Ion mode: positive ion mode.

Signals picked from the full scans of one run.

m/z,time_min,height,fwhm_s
145.987,17.58,2.3e1,5
476.412,17.58,1.3e1,6
128.143,17.59,6.0e1,3
473.353,17.59,2.5e1,4
273.163,17.59,2.3e1,5
583.484,17.59,2.3e1,6
539.523,17.60,3.7e1,4
313.238,17.60,3.0e1,10
777.746,17.60,2.1e1,6
560.514,17.61,4.4e1,3
445.310,17.61,3.8e1,4
519.452,17.61,2.7e1,4
718.688,17.61,5.1e1,4
129.988,17.61,3.7e1,15
518.461,17.61,2.5e1,2
487.368,17.62,3.0e1,7
771.712,17.62,2.8e1,4
406.329,17.62,2.7e1,5
543.454,17.62,2.3e1,4
304.969,17.62,1.9e1,5
645.602,17.63,6.3e1,9
683.629,17.63,5.7e1,3
158.962,17.63,5.7e1,5
669.612,17.63,5.1e1,5
510.491,17.63,4.4e1,11
764.739,17.63,3.4e1,3
496.478,17.63,3.2e1,7
682.638,17.64,6.6e1,3
657.601,17.64,5.4e1,6
600.541,17.64,5.2e1,4
744.687,17.64,4.8e1,4
762.724,17.64,4.7e1,5
401.293,17.64,4.4e1,6
728.688,17.64,4.2e1,5
760.735,17.64,4.2e1,8
532.475,17.64,3.5e1,7
102.087,17.64,2.8e1,8
313.232,17.64,2.7e1,3
380.328,17.64,2.0e1,5
304.976,17.64,1.9e1,12
326.879,17.64,1.6e1,4
577.545,17.65,6.5e1,6
704.679,17.65,6.3e1,6
158.966,17.65,5.9e1,9
626.581,17.65,5.5e1,8
362.932,17.65,3.2e1,5
712.657,17.66,5.4e1,16
512.517,17.66,4.1e1,8
701.652,17.66,4.1e1,7
709.501,17.66,2.4e1,5
478.433,17.66,1.7e1,4
410.347,17.66,1.5e1,4
698.643,17.66,6.3e1,5
551.523,17.66,4.8e1,4
697.641,17.66,4.5e1,3
452.402,17.66,1.9e1,4
643.581,17.67,5.8e1,5
528.436,17.67,3.1e1,5
401.937,17.67,1.9e1,8
527.544,17.67,1.8e1,4
714.666,17.68,5.9e1,7
597.616,17.68,4.5e1,5
547.478,17.68,4.2e1,4
583.598,17.68,4.1e1,8
544.485,17.68,2.9e1,7
242.925,17.68,2.7e1,3
685.431,17.68,2.6e1,7
492.447,17.68,2.3e1,6
491.422,17.68,2.2e1,7
694.484,17.68,2.0e1,4
475.395,17.68,1.5e1,4
116.107,17.68,1.4e1,3
706.699,17.69,6.4e1,8
548.506,17.69,5.4e1,5
443.329,17.69,2.9e1,7
777.729,17.69,2.5e1,3
574.531,17.70,6.6e1,5
565.544,17.70,6.6e1,30
615.554,17.70,6.0e1,13
535.491,17.70,4.8e1,12
735.713,17.70,4.2e1,3
684.617,17.71,6.3e1,7
665.670,17.71,5.8e1,6
611.616,17.71,4.9e1,5
586.537,17.71,4.7e1,4
531.456,17.71,4.4e1,3
525.524,17.71,3.8e1,5
570.479,17.71,2.8e1,10
493.430,17.71,2.1e1,6
339.346,17.71,1.8e1,5
573.503,17.72,5.2e1,11
587.510,17.72,4.6e1,4
520.477,17.72,3.7e1,7
483.458,17.72,2.6e1,7
617.572,17.72,6.6e1,10
671.605,17.72,6.1e1,7
730.684,17.72,6.0e1,5
743.695,17.72,3.5e1,7
511.485,17.72,3.0e1,4
486.505,17.72,2.1e1,4
514.544,17.72,1.9e1,5
551.532,17.73,6.2e1,7
627.571,17.73,6.2e1,3
656.602,17.73,5.9e1,12
700.648,17.73,5.7e1,8
445.316,17.73,2.7e1,7
503.434,17.73,2.5e1,6
475.408,17.73,1.8e1,3
682.626,17.74,5.9e1,5
643.584,17.74,5.9e1,4
718.716,17.74,5.5e1,5
687.637,17.74,4.9e1,5
598.509,17.74,3.7e1,4
542.566,17.74,2.8e1,8
567.557,17.75,6.1e1,15
614.542,17.75,5.2e1,4
357.266,17.75,4.2e1,5
570.590,17.75,3.6e1,14
595.473,17.75,2.2e1,4
563.519,17.76,5.9e1,11
572.494,17.76,5.3e1,4
687.650,17.76,5.0e1,7
521.478,17.76,4.2e1,3
556.575,17.76,3.8e1,4
548.513,17.77,6.0e1,3
677.658,17.77,5.9e1,4
685.624,17.77,5.5e1,11
704.695,17.77,5.3e1,4
529.437,17.77,2.7e1,3
631.592,17.77,6.4e1,6
539.520,17.77,6.0e1,5
534.496,17.77,5.7e1,21
627.558,17.77,4.8e1,3
537.515,17.77,4.5e1,4
667.632,17.77,4.5e1,6
547.492,17.77,4.4e1,11
401.285,17.77,4.1e1,7
508.475,17.77,3.9e1,4
555.567,17.77,3.0e1,4
739.659,17.77,2.9e1,5
484.373,17.77,1.8e1,5
707.665,17.78,4.3e1,4
543.458,17.78,3.1e1,6
671.615,17.79,5.1e1,5
670.612,17.79,4.8e1,3
106.087,17.81,6.3e1,2
445.804,17.82,5.5e1,3
273.883,17.82,3.6e1,2
137.967,17.83,6.3e1,2
408.792,17.83,4.4e1,2
108.962,17.83,2.3e1,7
114.970,17.83,4.5e1,5
178.991,17.83,3.7e1,4
520.720,17.83,3.4e1,3
358.813,17.84,5.8e1,5
158.000,17.85,3.3e1,2
301.892,17.86,3.1e1,6
127.970,17.86,2.0e1,3
122.963,17.86,1.3e1,5
167.986,17.87,1.4e1,4
148.472,17.87,1.2e1,13
353.831,17.88,5.6e1,5
370.830,17.88,5.0e1,4
396.746,17.88,4.4e1,4
429.736,17.88,3.1e1,4
446.717,17.88,2.8e1,4
214.886,17.88,2.5e1,5
139.466,17.88,1.6e1,5
527.681,17.88,1.2e1,4
253.907,17.88,5.8e1,3
354.834,17.88,4.3e1,5
124.956,17.88,2.2e1,6
133.930,17.89,4.5e1,3
414.747,17.89,1.2e1,5
293.856,17.90,3.8e1,2
201.976,17.90,3.7e1,3
294.866,17.90,2.6e1,4
212.881,17.90,2.1e1,5
124.960,17.90,1.7e1,5
230.895,17.91,1.4e1,6
291.867,17.92,2.3e1,6
277.873,17.92,1.2e1,4
204.962,17.92,1.1e1,4
158.007,17.93,2.3e1,6
102.012,17.93,1.0e1,7
420.797,17.94,3.2e1,3
133.925,17.94,1.4e1,4
149.957,17.94,5.2e1,9
100.010,17.94,1.2e1,7
185.921,17.94,1.1e1,4
169.978,17.95,6.0e1,18
201.003,17.95,4.7e1,12
512.815,17.95,3.8e1,4
127.458,17.95,1.7e1,6
285.890,17.95,1.4e1,3
492.730,17.95,1.3e1,7
146.975,17.96,3.1e1,8
218.870,17.96,1.0e1,6
171.995,17.97,6.5e1,9
152.999,17.97,1.8e1,3
463.709,17.97,1.0e1,3
340.793,17.97,9.2e0,4
275.888,17.98,5.5e1,12
110.520,17.98,4.3e1,11
117.960,17.98,2.5e1,5
525.710,17.98,1.7e1,4
141.000,17.98,1.7e1,10
125.964,17.98,1.2e1,6
494.807,17.99,2.9e1,6
109.021,17.99,1.9e1,11
185.926,17.99,1.3e1,4
414.766,17.99,8.1e0,5
140.961,17.99,2.8e1,6
453.778,18.00,6.3e1,7
260.876,18.00,3.5e1,5
406.789,18.00,2.5e1,6
420.780,18.00,2.3e1,5
301.896,18.00,1.9e1,4
421.804,18.00,1.6e1,5
103.955,18.00,1.0e1,7
510.837,18.00,8.1e0,4
112.959,18.01,6.1e1,20
131.969,18.02,2.4e1,7
127.453,18.03,1.6e1,12
509.730,18.04,2.5e1,3
186.421,18.04,9.1e0,7
156.975,18.05,3.8e1,6
183.983,18.05,2.6e1,4
236.939,18.05,1.0e1,7
151.950,18.05,1.0e1,4
263.872,18.06,4.4e1,7
259.888,18.07,4.9e1,12
263.866,18.07,4.8e1,10
276.900,18.07,3.1e1,4
117.935,18.08,2.8e1,14
146.979,18.08,1.3e1,5
149.952,18.09,2.6e1,3
361.792,18.09,2.2e1,10
136.458,18.09,1.2e1,5
480.717,18.10,3.7e1,4
218.874,18.10,2.0e1,5
247.861,18.11,1.7e1,6
183.989,18.12,2.1e1,7
160.958,18.12,1.0e1,4
193.924,18.13,1.0e1,5
256.893,18.14,2.7e1,5
149.955,18.14,1.5e1,4
131.932,18.14,1.3e1,4
642.652,18.14,9.1e0,2
296.839,18.14,8.1e0,4
453.780,18.15,4.6e1,3
105.961,18.15,9.0e0,6
509.725,18.16,2.4e1,6
100.509,18.16,2.0e1,15
153.950,18.16,9.1e0,9
115.964,18.16,4.3e1,4
304.889,18.16,3.0e1,4
509.715,18.16,2.6e1,7
112.020,18.17,1.1e1,5
525.706,18.17,1.1e1,5
318.795,18.19,3.1e1,7
244.866,18.20,3.5e1,7
303.886,18.20,2.4e1,4
131.975,18.20,1.5e1,4
117.963,18.20,1.4e1,7
145.928,18.21,3.4e1,7
256.887,18.21,2.8e1,3
193.919,18.21,1.0e1,7
241.886,18.22,2.6e1,4
140.960,18.22,1.9e1,4
409.791,18.22,9.7e0,10
100.927,18.22,9.1e0,3
185.978,18.23,1.6e1,6
581.647,18.23,8.1e0,3
139.965,18.24,6.6e1,15
159.967,18.24,6.6e1,12
363.789,18.24,4.7e1,3
158.004,18.24,1.2e1,4
108.965,18.25,1.5e1,5
184.981,18.26,2.0e1,6
126.967,18.26,1.4e1,2
138.979,18.26,8.3e0,6
453.787,18.27,2.3e1,4
149.955,18.27,1.7e1,3
144.980,18.27,1.1e1,4
143.962,18.29,5.3e1,28
453.780,18.29,2.2e1,5
137.961,18.29,1.0e1,4
289.884,18.29,9.1e0,4
101.962,18.30,9.7e0,2
408.788,18.31,3.9e1,12
118.942,18.31,2.6e1,6
131.967,18.31,1.6e1,4
145.931,18.32,3.9e1,3
310.855,18.32,1.1e1,6
125.964,18.32,1.0e1,4
115.967,18.33,3.1e1,7
146.938,18.33,1.4e1,11
112.012,18.33,1.1e1,3
124.962,18.33,9.1e0,7
154.996,18.34,3.0e1,7
129.951,18.34,1.1e1,5
100.932,18.35,1.6e1,7
125.969,18.35,9.1e0,4
131.975,18.37,1.1e1,4
291.866,18.37,1.1e1,6
131.935,18.38,9.8e0,6
263.869,18.38,3.4e1,6
304.895,18.38,1.7e1,4
276.893,18.38,1.4e1,4
142.960,18.40,4.3e1,4
107.953,18.40,1.3e1,7
156.964,18.41,1.2e1,15
183.982,18.43,1.1e1,5
101.965,18.43,1.0e1,10
145.932,18.45,3.6e1,7
182.984,18.46,2.8e1,3
140.967,18.46,1.5e1,4
102.092,18.46,1.1e1,6
258.887,18.47,6.1e1,4
115.965,18.47,2.1e1,5
131.981,18.47,9.1e0,6
159.970,18.48,4.1e1,11
363.792,18.48,1.6e1,3
100.505,18.48,8.1e0,7
262.858,18.50,1.7e1,2
193.924,18.50,1.4e1,8
114.972,18.51,2.3e1,5
287.892,18.52,1.7e1,4
157.997,18.54,9.1e0,5
140.954,18.54,1.4e1,3
408.792,18.55,2.3e1,6
235.873,18.55,1.4e1,4
186.955,18.57,3.3e1,4
100.931,18.57,2.2e1,8
414.745,18.58,8.1e0,4
107.955,18.60,1.7e1,12
145.932,18.61,4.0e1,8
111.974,18.62,1.5e1,5
195.911,18.62,1.3e1,5
246.862,18.63,3.7e1,10
193.929,18.64,8.1e0,4
262.866,18.65,1.0e1,3
453.781,18.66,1.3e1,6
107.951,18.67,1.8e1,10
111.967,18.67,1.0e1,2
143.961,18.69,3.4e1,6
111.032,18.69,8.1e0,5
235.871,18.70,1.2e1,3
126.966,18.70,9.3e0,2
146.939,18.70,2.7e1,24
186.962,18.71,3.0e1,7
159.970,18.71,2.7e1,11
145.930,18.72,4.0e1,6
263.861,18.72,1.8e1,5
100.937,18.74,1.6e1,3
101.966,18.74,8.1e0,4
258.889,18.75,3.0e1,5
111.964,18.76,1.4e1,4
453.787,18.76,8.1e0,5
156.971,18.76,8.1e0,7
408.790,18.79,1.5e1,5
111.033,18.79,8.1e0,5
186.957,18.80,3.0e1,15
241.884,18.80,1.0e1,6
142.965,18.81,3.2e1,10
246.865,18.81,2.1e1,4
117.938,18.82,4.5e1,5
246.861,18.82,2.9e1,5
241.884,18.82,1.0e1,6
137.965,18.83,9.2e0,3
139.023,18.83,9.1e0,5
139.969,18.84,2.5e1,5
115.960,18.85,8.1e0,3
117.936,18.87,4.6e1,11
107.949,18.87,2.1e1,6
263.870,18.87,2.1e1,4
145.936,18.87,4.7e1,4
258.878,18.87,2.5e1,2
163.940,18.90,1.6e1,4
128.953,18.92,3.9e1,17
114.964,18.92,1.5e1,4
195.909,18.92,8.8e0,4
111.974,18.93,1.1e1,5
112.958,18.93,1.0e1,11
100.932,18.94,2.5e1,11
235.870,18.94,9.9e0,7
102.090,18.97,1.1e1,6
363.805,18.99,8.5e0,5
107.955,19.00,2.4e1,4
142.965,19.01,2.1e1,6
130.970,19.03,3.0e1,11
408.798,19.06,1.3e1,3
146.936,19.07,2.5e1,4
107.951,19.07,2.1e1,19
163.942,19.08,2.0e1,5
217.856,19.08,8.1e0,6
139.966,19.12,1.8e1,5
263.863,19.14,1.5e1,5
100.930,19.16,1.2e1,5
